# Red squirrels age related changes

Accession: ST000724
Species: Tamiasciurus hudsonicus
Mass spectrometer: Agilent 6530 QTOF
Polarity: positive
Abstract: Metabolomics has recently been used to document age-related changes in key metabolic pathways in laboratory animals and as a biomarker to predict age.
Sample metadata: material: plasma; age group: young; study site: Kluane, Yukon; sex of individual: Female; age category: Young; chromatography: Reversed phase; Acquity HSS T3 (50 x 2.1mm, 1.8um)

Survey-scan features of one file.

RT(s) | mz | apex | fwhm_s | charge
508 | 127.540 | 1.8e3 | 5 | -
508 | 175.096 | 4.1e3 | 5 | -
508 | 126.980 | 3.7e3 | 4 | -
508 | 127.539 | 2.0e3 | 4 | -
509 | 118.087 | 3.5e3 | 541 | -
509 | 171.101 | 2.5e3 | 5 | -
512 | 184.998 | 2.7e3 | 8 | -
515 | 184.993 | 2.2e3 | 8 | -
516 | 176.071 | 5.6e3 | 5 | -
517 | 177.070 | 1.9e3 | 4 | -
519 | 203.079 | 5.5e3 | 6 | -
519 | 183.068 | 5.1e3 | 5 | -
520 | 347.150 | 4.0e3 | 5 | 1
520 | 447.075 | 3.5e3 | 7 | 1
520 | 483.122 | 3.2e3 | 6 | 1
520 | 237.127 | 2.7e3 | 5 | 1
520 | 367.134 | 2.2e3 | 5 | -
520 | 386.635 | 6.2e3 | 5 | 2
520 | 301.144 | 4.3e3 | 6 | 1
520 | 213.566 | 4.1e3 | 7 | -
520 | 747.208 | 4.0e3 | 5 | -
520 | 737.254 | 3.8e3 | 5 | 1
520 | 429.087 | 3.6e3 | 7 | -
520 | 387.136 | 3.6e3 | 5 | 2
520 | 297.148 | 3.6e3 | 6 | 1
520 | 221.133 | 2.8e3 | 4 | -
520 | 741.246 | 2.7e3 | 5 | 2
520 | 478.087 | 2.5e3 | 6 | 1
520 | 428.094 | 2.4e3 | 7 | -
520 | 361.166 | 2.0e3 | 6 | 1
520 | 304.123 | 1.9e3 | 4 | 2
520 | 748.222 | 1.8e3 | 5 | -
520 | 720.249 | 1.7e3 | 3 | 2
520 | 783.192 | 1.6e3 | 5 | 1
521 | 299.165 | 6.8e3 | 5 | 1
521 | 386.638 | 6.7e3 | 7 | 2
521 | 385.105 | 4.7e3 | 6 | 1
521 | 473.114 | 2.9e3 | 7 | 1
521 | 417.115 | 2.0e3 | 7 | -
521 | 731.239 | 1.8e3 | 6 | 1
